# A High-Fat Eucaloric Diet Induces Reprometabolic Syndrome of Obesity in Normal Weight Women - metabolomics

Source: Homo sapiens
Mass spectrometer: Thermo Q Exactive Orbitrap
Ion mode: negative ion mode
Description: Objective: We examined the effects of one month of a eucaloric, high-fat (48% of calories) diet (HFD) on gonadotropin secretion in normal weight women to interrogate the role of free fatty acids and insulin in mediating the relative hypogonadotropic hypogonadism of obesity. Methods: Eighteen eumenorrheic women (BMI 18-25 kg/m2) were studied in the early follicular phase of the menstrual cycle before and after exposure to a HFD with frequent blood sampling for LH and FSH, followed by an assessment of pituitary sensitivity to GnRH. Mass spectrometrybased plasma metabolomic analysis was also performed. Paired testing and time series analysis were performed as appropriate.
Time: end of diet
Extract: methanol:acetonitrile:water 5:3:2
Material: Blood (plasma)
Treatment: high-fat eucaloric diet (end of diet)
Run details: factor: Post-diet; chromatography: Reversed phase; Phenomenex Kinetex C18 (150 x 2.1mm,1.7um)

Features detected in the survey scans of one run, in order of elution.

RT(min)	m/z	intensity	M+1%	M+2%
0.07	100.998	2.6e5	-	-
0.07	99.990	4.4e4	-	-
0.13	94.982	2.6e4	-	-
0.18	118.926	2.1e5	-	-
0.22	118.926	2.1e5	-	-
0.22	116.924	4.7e4	-	-
0.35	116.924	5.6e4	-	-
0.35	116.923	5.2e4	-	-
0.39	116.923	5.0e4	-	-
0.41	118.926	2.1e5	-	-
0.44	116.923	5.5e4	-	-
0.47	369.983	3.4e5	-	-
0.47	365.988	8.7e4	-	-
0.48	86.023	5.5e5	-	-
0.48	303.003	5.4e5	-	-
0.48	693.016	4.8e5	64	-
0.48	692.017	4.7e5	-	-
0.48	380.999	4.7e5	-	-
0.48	354.994	3.1e5	-	-
0.48	522.007	2.2e5	52	-
0.48	317.991	2.0e5	-	-
0.48	368.985	1.9e5	-	-
0.48	391.009	1.9e5	-	-
0.48	161.960	1.8e5	-	-
0.48	230.982	1.7e5	-	-
0.48	420.010	1.5e5	-	-
0.48	87.001	1.3e5	-	-
0.48	313.065	1.3e5	-	-
0.48	445.968	1.1e5	-	-
0.48	299.008	5.1e5	-	-
0.48	259.013	3.8e5	-	-
0.48	687.027	2.2e5	117	-
0.48	686.028	1.3e5	105	-
0.48	313.996	8.7e4	-	-
0.49	91.029	2.9e5	-	-
0.49	257.008	1.6e5	-	-
0.49	86.751	1.2e5	-	-
0.49	143.959	1.2e5	-	-
0.49	305.999	1.1e5	-	-
0.49	231.980	9.4e4	-	-
0.49	512.022	5.4e5	-	-
0.49	677.540	3.4e5	65	-
0.49	160.024	2.7e5	-	-
0.49	176.992	2.7e5	-	-
0.49	167.009	2.5e5	-	-
0.49	217.003	2.5e5	-	-
0.49	229.984	2.3e5	-	-
0.49	290.006	2.2e5	-	-
0.49	214.025	1.8e5	-	-
0.49	97.967	1.6e5	-	-
0.49	501.537	1.6e5	-	-
0.49	262.009	1.5e5	-	-
0.49	362.998	1.4e5	-	-
0.49	202.987	1.4e5	-	-
0.49	336.519	1.4e5	-	-
0.49	843.059	1.3e5	-	-
0.49	334.027	1.3e5	-	-
0.49	355.996	1.2e5	-	-
0.49	125.986	9.8e4	-	-
0.49	75.228	9.1e4	-	-
0.50	327.015	3.6e5	-	-
0.50	212.959	2.4e5	-	-
0.50	330.095	3.3e5	-	-
0.50	273.073	3.3e5	-	-
0.50	88.039	2.8e5	-	-
0.50	169.976	2.5e5	-	-
0.50	240.043	1.7e5	-	-
0.50	283.025	1.5e5	-	-
0.50	337.021	1.1e5	-	-
0.51	289.995	4.8e5	-	-
0.51	100.039	4.7e5	-	-
0.51	486.061	4.4e5	-	-
0.51	172.008	4.0e5	-	-
0.51	171.000	3.9e5	-	-
0.51	271.025	3.1e5	-	-
0.51	299.020	3.0e5	-	-
0.51	211.987	2.9e5	-	-
0.51	256.001	2.5e5	-	-
0.51	353.996	2.3e5	-	-
0.51	321.042	2.0e5	-	-
0.51	171.076	1.9e5	-	-
0.51	305.063	1.8e5	-	-
0.51	496.046	1.8e5	78	-
0.51	244.001	1.3e5	-	-
0.51	73.231	1.3e5	-	-
0.51	361.020	1.1e5	-	-
0.51	951.159	5.2e5	-	-
0.51	101.047	5.1e5	-	-
0.51	247.093	4.9e5	-	-
0.51	141.066	4.5e5	-	-
0.51	641.091	4.4e5	-	-
0.51	285.037	3.5e5	-	-
0.51	605.144	3.1e5	-	-
0.51	231.062	3.0e5	-	-
0.51	356.993	2.8e5	-	-
0.51	644.093	2.7e5	-	-
0.51	268.055	2.5e5	-	-
0.51	352.015	2.4e5	-	-
0.51	645.091	2.2e5	-	-
0.51	140.002	2.2e5	-	-
0.51	913.212	2.1e5	-	-
0.51	85.028	2.0e5	-	-
0.51	183.993	1.9e5	-	-
0.51	82.258	1.9e5	-	-
0.51	969.130	1.8e5	-	-
0.51	345.026	1.7e5	-	-
0.51	192.503	1.6e5	-	-
0.51	217.083	1.6e5	-	-
0.51	719.094	1.6e5	-	-
0.51	563.116	1.6e5	-	-
0.51	257.022	1.6e5	-	-
0.51	316.993	1.6e5	-	-
0.51	108.036	1.6e5	-	-
0.51	332.028	1.3e5	-	-
0.51	269.009	1.3e5	-	-
0.51	129.066	1.3e5	-	-
0.51	444.971	1.3e5	-	-
0.51	670.054	1.2e5	-	-
0.51	373.010	1.2e5	-	-
0.51	105.073	1.2e5	-	-
0.51	189.087	1.2e5	-	-
0.51	98.963	1.2e5	-	-
0.51	228.075	1.2e5	-	-
0.51	263.010	1.2e5	-	-
0.52	495.548	1.3e5	-	-
0.52	207.014	3.2e5	-	-
0.52	426.022	2.0e5	-	-
0.52	486.562	1.9e5	-	-
0.52	254.982	1.1e5	-	-
0.53	661.066	2.8e5	40	71
0.53	627.114	1.4e5	-	-
0.53	430.988	6.2e4	-	-
0.53	351.977	1.2e5	-	-
0.53	204.070	8.5e4	-	-
0.54	378.019	4.1e5	-	-
0.54	170.832	2.6e5	-	-
0.54	757.045	2.4e5	-	-
0.54	137.023	2.3e5	-	-
0.54	168.835	2.0e5	-	-
0.54	402.954	1.8e5	-	-
0.54	386.977	1.2e5	-	-
0.54	180.498	1.2e5	-	-
0.54	194.936	1.1e5	-	-
0.54	543.038	8.8e4	-	-
0.54	674.033	4.2e5	-	-
0.54	444.981	3.8e5	-	-
0.54	117.018	2.8e5	-	-
0.54	524.985	1.2e5	-	-
0.54	338.518	8.7e4	-	-
0.54	693.006	8.1e4	-	-
0.54	190.038	7.0e4	-	-
0.54	448.990	6.0e4	-	-
0.55	89.968	4.6e5	-	-
0.55	351.012	3.9e5	-	-
0.55	148.863	3.8e5	-	-
0.55	152.045	1.8e5	-	-
0.55	256.016	1.8e5	-	-
0.55	172.829	1.7e5	-	-
0.55	441.972	1.6e5	-	-
0.55	446.976	1.5e5	-	-
0.55	445.979	1.4e5	-	-
0.55	710.009	1.2e5	-	-
0.55	539.949	1.1e5	-	-
0.55	692.005	9.3e4	-	-
0.55	367.005	8.5e4	-	-
0.55	727.979	7.5e4	-	-
0.55	176.022	6.1e4	-	-
0.55	119.001	4.8e4	-	-
0.55	206.869	4.6e5	-	-
0.55	300.005	4.1e5	-	-
0.55	194.946	3.6e5	-	-
0.55	208.867	3.0e5	-	-
0.55	209.030	2.9e5	-	-
0.55	174.946	2.6e5	-	-
0.55	176.935	2.3e5	-	-
0.55	274.105	2.3e5	-	-
0.55	185.950	2.3e5	-	-
0.55	159.844	2.2e5	-	-
0.55	193.035	2.2e5	-	-
0.55	200.973	2.0e5	-	-
0.55	131.001	1.7e5	-	-
0.55	149.044	1.7e5	-	-
0.55	368.986	1.6e5	-	-
0.55	156.983	1.5e5	-	-
0.55	123.019	1.2e5	-	-
0.55	149.011	1.2e5	-	-
0.55	726.973	9.5e4	-	-
0.55	386.989	8.4e4	-	-
0.55	184.941	7.4e4	-	-
0.55	728.981	6.2e4	-	-
0.56	80.915	5.4e5	-	-
0.56	144.969	5.3e5	-	-
0.56	82.970	5.1e5	-	-
0.56	250.976	4.2e5	-	-
0.56	85.999	4.2e5	-	-
0.56	377.956	4.1e5	-	-
0.56	125.945	3.9e5	-	-
0.56	356.983	3.3e5	-	-
0.56	329.483	3.0e5	-	-
0.56	355.985	2.5e5	-	-
